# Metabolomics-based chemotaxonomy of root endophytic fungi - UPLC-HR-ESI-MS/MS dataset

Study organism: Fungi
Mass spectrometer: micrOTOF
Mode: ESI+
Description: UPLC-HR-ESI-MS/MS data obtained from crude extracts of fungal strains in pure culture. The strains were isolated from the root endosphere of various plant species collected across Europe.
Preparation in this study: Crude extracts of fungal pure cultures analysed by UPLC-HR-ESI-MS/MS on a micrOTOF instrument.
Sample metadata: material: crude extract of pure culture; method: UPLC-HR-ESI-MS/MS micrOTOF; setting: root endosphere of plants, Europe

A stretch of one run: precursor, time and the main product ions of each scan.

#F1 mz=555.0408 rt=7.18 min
95.0822:309  95.0884:262  143.0765:238  143.0841:357  143.0917:250  195.1064:297  228.9928:309  229.0024:297
231.0154:321  310.3037:309  310.3148:333  315.0203:392  315.0316:488  315.0428:297  334.1960:250  334.2076:285
355.2538:333  411.6660:809  411.6917:999  411.7690:523  417.0959:321  417.1089:274  457.0107:285  457.0243:262
467.0993:392  467.1130:345  524.0245:464  524.0390:357

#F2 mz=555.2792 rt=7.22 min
102.0933:229  171.0826:333  171.0910:385  171.0993:219  195.0798:229  195.1152:270  195.1241:343  223.1583:250
323.9998:260  324.0112:250  363.0773:250  363.0894:270  369.1411:281  369.1534:291  411.6660:999  411.6917:958
411.7690:333  418.7578:312  451.4475:395  451.4610:406  458.0567:250  478.3670:250  478.3809:229  525.0427:250
525.0573:270  542.0151:354  542.0298:323  551.1168:229

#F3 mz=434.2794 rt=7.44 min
107.0811:512  119.0779:707  119.0848:999  119.0918:682  133.0927:536  133.1000:792  133.1073:560  135.0783:390
135.0857:524  147.0541:390  147.0618:463  147.0695:414  150.1275:414  150.1353:451  169.0948:512  169.1030:390
173.0822:402  185.1330:475  191.1436:414  191.1523:426  195.0975:463  210.1195:463  210.1287:512  287.0714:414
287.0822:475  411.6660:926  411.6917:975  411.7690:682

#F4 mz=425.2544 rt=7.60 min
95.0822:649  95.0884:679  95.0946:320  99.0743:320  99.0806:370  101.0564:420  108.0758:320  149.0555:370
149.0633:410  155.0620:420  155.0699:430  166.0283:330  173.1156:300  184.1061:310  184.1147:300  185.0811:370
185.0898:430  189.1556:300  197.1342:300  201.1223:320  219.1819:310  235.1167:410  235.1264:340  267.1458:370
299.2278:320  411.6659:679  411.6917:999  411.7690:639

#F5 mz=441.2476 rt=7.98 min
96.0757:250  96.0819:324  103.0710:342  105.0600:250  115.0309:259  123.0750:259  123.0821:296  145.0891:296
146.0622:296  147.1003:324  151.0471:314  151.0549:268  157.0930:278  187.1345:314  187.1432:361  210.1287:342
237.0684:278  237.0782:351  265.1875:259  295.9192:296  356.1401:259  379.2396:278  379.2520:259  385.6983:370
411.6659:592  411.6917:999  411.7432:296  411.7690:555

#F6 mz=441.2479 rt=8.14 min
95.0760:582  95.0822:726  95.0884:503  131.0782:331  131.0854:352  161.0819:518  161.0900:978  161.0981:999
161.1061:676  161.1142:316  173.1239:575  173.1323:589  173.1406:424  185.1243:309  186.1194:359  186.1281:417
195.0886:532  195.0975:647  195.1064:345  217.1744:338  217.1837:309  292.1946:338  292.2054:367  379.2272:323
380.2420:352  411.6659:431  411.6917:862  411.7690:460

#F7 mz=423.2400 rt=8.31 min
109.0949:453  109.1016:490  111.0740:351  111.0807:361  131.0854:481  131.0927:462  133.1000:490  133.1073:407
147.1157:379  160.9772:407  171.0826:389  171.0909:379  172.1059:490  172.1143:453  195.0975:426  195.1064:666
195.1152:657  195.1241:389  196.1101:426  196.1190:379  200.1507:389  220.1703:435  221.1231:444  221.1326:518
254.1455:361  411.6659:629  411.6917:999  411.7690:481

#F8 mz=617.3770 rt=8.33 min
103.0839:400  111.0405:340  129.0501:559  147.0771:626  155.0778:806  164.0619:400  183.0906:526  198.0627:453
201.1043:999  202.1143:373  232.1172:913  255.1488:353  261.2104:579  289.2491:480  317.2335:466  411.6659:453
411.6917:666  411.7690:426

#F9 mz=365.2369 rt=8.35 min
95.0822:299  95.0884:355  95.0946:229  102.1254:518  105.0665:999  107.0811:471  143.0765:434  157.0930:318
159.1051:252  168.0887:261  169.0947:570  171.0743:252  171.1075:290  175.1353:266  181.0938:205  183.1164:238
194.1052:247  196.1190:247  197.1342:290  215.0923:257  219.1255:247  235.1459:210

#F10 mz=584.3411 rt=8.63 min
95.0822:316  95.0884:310  151.1330:198  158.1213:181  161.0819:418  168.0969:762  186.1021:999  186.1367:356
190.8451:186  200.1597:186  212.1405:198  213.1129:220  214.1432:260  285.0197:175  286.1574:384  399.2232:203
411.6659:451  411.6917:700  411.7690:271  471.2951:220  513.0621:175  539.0323:220  556.0478:169

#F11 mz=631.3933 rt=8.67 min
129.0573:284  135.0783:264  155.0778:509  165.0803:294  197.1075:250  214.1061:338  232.1172:999  233.1342:255
235.1946:225  247.1176:367  257.2429:255  275.2302:529  275.2829:269  286.2541:240  303.2623:328  331.2534:416
349.2581:490  372.2960:250  400.2518:328  411.6659:294  411.6917:450  411.7690:372

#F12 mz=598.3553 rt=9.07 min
168.0969:999  169.0947:150  182.1122:164  186.1020:424  186.1280:283  195.0975:137  196.1279:338  200.1238:679
204.9957:141  209.1907:169  210.1379:287  245.0354:155  286.1574:187  300.1733:283  343.2192:141  371.1939:150
411.6659:456  411.6917:461  411.7432:146  411.7690:182  413.4590:128

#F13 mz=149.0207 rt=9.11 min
97.9522:863  97.9585:999  97.9648:500

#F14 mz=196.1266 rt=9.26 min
95.0389:110  96.0881:126  96.0943:98  103.0581:244  104.0599:145  105.0340:240  105.0665:319  115.0513:999
117.0628:256  119.0917:173  121.0263:161  122.0625:102  123.0398:193  127.0379:118  165.0477:134

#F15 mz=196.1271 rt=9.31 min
95.0760:226  95.0822:246  95.0884:161  99.0363:171  105.0339:251  105.0600:226  107.0417:723  107.0811:156
115.0513:999  116.0617:326  117.0697:939  118.0751:296  123.0398:251  135.0414:266  138.0618:166  150.0885:151
153.0597:151

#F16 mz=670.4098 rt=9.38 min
100.1010:241  100.1073:328  100.1137:328  154.0829:297  168.0969:594  186.1367:205  196.1278:328  197.1699:292
210.1471:359  214.1432:999  315.1893:220  375.2797:190  386.1973:225  399.2486:179  411.6658:492  411.6916:533
411.7690:348  499.2880:261  571.4435:220  649.8906:328  649.9878:205  667.4121:200

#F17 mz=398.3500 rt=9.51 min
109.0684:341  109.0750:265  119.0709:435  119.0779:837  119.0848:999  119.0917:760  119.0987:307  123.0680:410
123.0750:555  123.0821:350  125.1410:299  125.9664:299  125.9736:316  126.1233:290  126.1304:265  131.9084:299
133.0560:410  133.0634:580  133.0707:452  136.0469:273  137.0934:273  143.0841:393  143.0917:444  145.0890:273
145.0967:427  145.1043:350  254.2265:282  398.3481:282

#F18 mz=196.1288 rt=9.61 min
98.0591:216  103.0517:558  105.0600:433  106.0714:225  109.0551:275  109.0750:275  111.0539:308  115.0513:999
117.0628:333  119.0779:200  120.0571:275  123.0327:375  127.0379:533  135.0340:283  135.0635:216  137.0711:225
151.0471:250

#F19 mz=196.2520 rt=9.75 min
95.0698:218  95.0760:338  95.0822:225  99.0047:232  99.0427:246  103.0452:295  103.0517:394  103.0581:239
104.0534:246  104.0599:436  104.0664:359  107.0614:204  115.0377:211  115.0445:661  115.0513:999  115.0581:844
115.0649:394  116.0617:260  116.0686:218  117.0559:211  117.0628:211  121.0193:211  123.0398:317  123.0468:324
138.0842:422  138.0917:542  138.0991:464  138.1066:295

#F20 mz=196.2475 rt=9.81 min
97.0367:149  97.0429:116  104.0664:155  106.0714:160  109.0286:132  109.0617:132  113.8419:132  115.0513:999
117.0697:193  119.0501:375  121.0263:182  121.0542:155  123.0398:320  135.0782:160  149.0943:199  153.0440:149
156.0838:132  165.0395:121

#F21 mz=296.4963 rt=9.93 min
97.0993:297  97.1055:375  97.1118:211  102.1254:999  133.0707:289  161.1303:312  250.9662:265

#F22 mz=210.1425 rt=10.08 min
100.0946:183  100.1010:716  100.1073:999  100.1137:682  100.1200:350  105.0014:233  105.0079:350  105.0144:233
197.2144:183

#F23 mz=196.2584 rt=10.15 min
95.0760:319  95.0822:566  95.0884:474  95.0946:227  105.0665:999  106.0714:216  107.0416:237  107.0942:227
115.0173:340  115.0513:690  117.0628:659  119.0848:247  123.0398:546  125.0770:278  133.0487:309  135.0413:278
135.0782:525  142.0376:412  148.0415:330  149.0632:309  153.0518:247

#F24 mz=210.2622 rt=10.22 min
102.1190:666  102.1254:951  102.1318:523  108.9092:619  108.9159:999  108.9225:714  126.9663:428  126.9735:380
190.9943:476

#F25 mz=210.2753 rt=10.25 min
105.0470:908  123.0398:605  131.9521:605  149.0400:787  163.0304:999  190.0563:363

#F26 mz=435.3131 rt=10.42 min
95.0822:284  95.0884:295  95.0946:136  109.1015:307  113.0100:238  145.1043:227  162.0668:329  182.1893:182
195.0974:238  197.0182:227  249.1484:238  339.1953:193  366.3033:307  411.6658:999  411.6916:863  411.7431:182
411.7689:500  432.4095:216

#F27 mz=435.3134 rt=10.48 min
97.0993:346  97.1055:327  105.1186:183  105.1251:250  123.1102:269  123.1173:250  145.0814:192  145.0890:279
145.0967:173  165.9464:192  165.9546:230  195.0886:211  195.0974:221  237.0977:183  237.1074:240  270.9690:183
270.9794:240  296.3126:173  296.3235:211  319.1934:230  354.3086:202  354.3206:211  360.6729:192  411.6658:730
411.6787:192  411.6916:845  411.7431:230  411.7689:999

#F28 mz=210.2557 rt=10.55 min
96.0258:736  96.0321:736  100.9223:473  100.9287:841  100.9351:631  112.0264:999  123.0398:920  135.0340:920
138.1290:789  154.9512:657  181.1279:394

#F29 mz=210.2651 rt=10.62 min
121.0612:930  125.1125:413  138.0842:999  191.0732:620

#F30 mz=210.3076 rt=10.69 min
98.0528:545  98.0591:484  133.0560:818  136.9596:303  152.0948:999  154.0671:605  166.0691:726  190.0737:363

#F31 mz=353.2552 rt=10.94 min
97.0805:549  97.0867:849  97.0930:874  97.0992:899  97.1055:624  102.1254:649  102.1318:599  109.0949:599
109.1015:924  109.1082:674  130.9909:599  135.1004:599  135.1078:999  135.1151:724  138.1364:599  157.9855:575
157.9935:549  160.9852:549  160.9932:699  181.1279:674  194.1051:699  197.1252:649  197.1341:649  217.8674:599
225.1264:599  281.0450:699  296.2797:599  299.0300:599

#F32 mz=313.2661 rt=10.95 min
97.0742:83  97.0930:158  97.0992:255  97.1055:214  97.1118:117  98.1031:107  98.1094:86  102.1125:193
102.1189:672  102.1254:999  102.1318:796  102.1382:475  104.0858:93  104.0923:100  109.0684:100  109.0750:110
109.0949:100  109.1015:90  111.1074:121  111.1141:193  111.1208:138  117.0697:114  117.0765:76  136.1210:117
136.1284:86  155.9965:76  196.9113:83  296.3125:86

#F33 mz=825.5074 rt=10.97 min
99.0742:386  109.0949:477  109.1015:522  113.0572:454  125.0983:386  145.0966:568  145.1043:545  158.9609:352
171.1075:409  171.1158:397  189.1205:397  197.1252:363  235.2237:375  241.1339:465  241.1438:579  276.1792:375
278.1564:363  301.9695:386  365.2223:386  368.2507:477  368.2629:590  387.2838:363  411.6657:954  411.6915:999
411.7688:590  649.8581:590  649.9876:409  825.5110:431

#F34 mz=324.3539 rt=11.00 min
95.0822:190  95.0884:146  118.9739:258  186.2146:999  201.1582:207  245.9707:138  300.9881:138

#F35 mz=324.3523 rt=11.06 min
95.0388:735  95.0450:852  99.0174:764  99.0237:617  120.9913:735  120.9983:881  121.9853:646  121.9923:911
133.1000:676  140.9875:676  140.9950:705  143.0840:676  164.1188:588  176.9385:852  176.9469:793  182.9187:705
182.9273:852  186.2060:705  196.0033:617  212.1959:970  212.2052:793  215.8286:793  215.8380:999

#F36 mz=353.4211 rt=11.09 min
95.0760:267  95.0822:787  95.0884:985  95.0946:595  97.0930:500  97.0992:999  97.1055:917  97.1118:479
107.0811:260  107.0876:349  108.1087:253  110.0922:226  110.0988:315  111.0806:240  121.0612:315  121.0682:356
121.0961:226  133.0926:260  133.1000:322  133.1073:246  156.9736:246  163.1358:233  176.9723:267  224.0224:465
224.0319:472  224.0414:260  257.0188:335  257.0290:335

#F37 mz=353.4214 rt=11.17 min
95.0760:492  95.0822:999  95.0884:872  95.0946:436  96.0818:352  96.0881:352  105.0665:450  105.0730:380
106.0648:352  107.0745:324  107.0811:492  107.0876:338  109.0949:324  109.1015:422  121.0961:352  149.1485:366
197.1341:338  205.0047:352  222.0211:478  222.0306:436  225.0311:394  225.0406:394  252.0337:352  254.0037:338
254.0138:661  254.0239:563  256.0118:422  256.0219:338

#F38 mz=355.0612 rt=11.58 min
95.0760:547  95.0822:768  95.0884:559  97.0554:451  97.0617:480  97.0930:666  97.0992:999  97.1055:779
97.1117:390  99.0742:305  99.0806:277  107.0745:446  107.0810:784  107.0876:722  107.0942:384  111.0739:305
111.0806:372  111.0873:327  121.0821:277  121.0891:485  121.0961:598  121.1031:440  125.0912:305  149.1175:384
149.1252:796  149.1330:835  149.1407:519  256.0219:322

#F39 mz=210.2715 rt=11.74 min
103.0516:197  110.0522:363  124.0704:999  124.0987:295  125.1551:91  137.0859:151  141.0855:220  152.0713:795
168.1051:197  168.1627:174

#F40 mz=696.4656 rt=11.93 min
95.0822:202  100.1073:219  149.0864:241  196.0922:191  196.1278:500  210.1378:999  211.1886:213  224.1744:208
228.1572:561  234.1534:225  242.1705:432  311.1095:219  342.2197:415  411.6657:494  411.6914:382  411.7688:314
414.2340:219  527.3733:208  649.8904:359  649.9875:225

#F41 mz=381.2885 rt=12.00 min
95.0760:442  95.0822:999  95.0884:768  96.0881:749  96.0943:730  105.0664:538  105.0730:500  109.0949:711
109.1015:807  109.1081:461  111.1007:672  111.1074:672  123.1172:423  123.1243:788  123.1313:596  143.0688:557
143.0764:749  156.9815:480  159.1050:442  170.0871:500  173.1322:596  173.1405:480  215.0083:577  215.0176:596
215.9873:884  215.9966:980  216.0059:480  377.2877:461

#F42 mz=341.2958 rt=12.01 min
95.0574:200  95.0636:266  95.0698:361  95.0760:704  95.0822:999  95.0884:923  95.0946:638  95.1008:323
95.1069:257  97.0992:323  97.1055:266  100.1073:257  103.0710:238  109.0949:419  109.1015:733  109.1081:590
109.1148:209  111.0739:219  111.1275:247  111.1341:238  163.1439:352  163.1520:323  163.1601:200  174.9839:200
176.9384:371  176.9469:552  176.9553:361  324.3312:266

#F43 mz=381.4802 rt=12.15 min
95.0760:757  95.0822:999  95.0884:726  95.0946:666  95.1007:777  95.1069:636  96.0881:373  96.0943:394
96.1005:323  97.0930:434  97.0992:474  97.1055:313  98.0968:424  98.1031:394  99.1122:303  100.1200:343
109.0949:424  109.1015:454  109.1081:343  109.1148:323  109.1214:404  123.1172:343  149.1407:323  149.1485:333
173.0737:323  173.0820:353  183.1077:323  344.2906:313

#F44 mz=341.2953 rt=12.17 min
95.0512:193  95.0574:169  95.0698:169  95.0760:549  95.0822:859  95.0884:765  95.0946:461  97.0930:666
97.0992:999  97.1055:719  97.1117:263  99.1122:164  99.1185:158  101.0563:187  102.1253:275  102.1318:345
102.1382:234  109.0949:386  109.1015:485  109.1081:263  121.0961:292  121.1031:321  135.1077:245  135.1151:333
135.1225:216  139.1085:199  179.0822:169  179.0907:205

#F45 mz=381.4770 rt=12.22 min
95.0760:576  95.0822:999  95.0884:893  95.0946:599  96.0943:353  96.1005:341  97.0930:599  97.0992:623
97.1055:294  98.0968:235  98.1031:317  102.1189:494  102.1253:576  102.1318:317  123.1031:306  124.1199:247
127.1309:270  127.1381:247  130.8382:282  130.8455:388  133.0926:247  133.0999:482  133.1073:411  153.1225:353
153.1304:447  153.1382:235  171.8976:235  214.0409:282

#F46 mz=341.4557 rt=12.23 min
100.1009:444  100.1073:703  100.1137:481  103.0645:481  123.0679:592  123.0750:962  123.0820:629  123.1172:777
123.1243:592  155.8855:740  176.9384:814  176.9469:888  257.0187:703  257.0289:999  257.0391:666  277.1299:666
277.1404:703

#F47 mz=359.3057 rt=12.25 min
94.9955:177  95.0698:448  95.0760:999  95.0822:989  95.0884:583  95.0946:239  96.0818:302  96.0881:406
96.0943:229  97.0930:219  97.0992:364  97.1055:270  99.0742:198  109.0949:208  109.1015:260  109.1081:166
123.1031:187  123.1102:437  123.1172:500  123.1243:270  137.1231:281  137.1306:302  140.0539:166  140.0614:270
140.0689:198  163.1520:250  163.1601:312  163.1682:166

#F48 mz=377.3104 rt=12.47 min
95.0822:154  107.0810:531  108.0889:159  109.1015:271  111.1074:144  121.0961:165  135.0856:181  142.0678:191
145.0890:165  149.1330:292  156.0758:175  157.1008:999  158.0892:207  158.9849:213  159.1210:393  159.1451:175
195.0885:191  263.1641:154  268.9861:260  377.3123:181

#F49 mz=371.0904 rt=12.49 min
102.0547:537  102.1318:328  119.0778:313  147.1079:447  163.1195:388  194.1139:537  247.1274:522  265.0012:358
266.9900:999  271.9630:283  281.0449:581  283.0074:298

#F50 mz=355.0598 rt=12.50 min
225.0215:761  225.0311:999  225.0406:619  285.9854:476  285.9961:619  286.0069:476  312.8932:571

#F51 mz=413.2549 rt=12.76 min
95.0822:233  95.0884:191  96.0445:191  98.0528:191  98.0591:200  100.0311:183  100.0374:275  107.9635:200
107.9701:241  126.0305:216  126.0377:350  126.0448:266  149.0166:366  149.0244:491  149.0322:375  149.0399:183
156.9099:200  156.9815:258  156.9894:191  158.9769:500  158.9849:491  158.9929:225  171.0991:216  252.9217:216
334.9973:250  335.0089:283  411.6656:999  411.6914:533
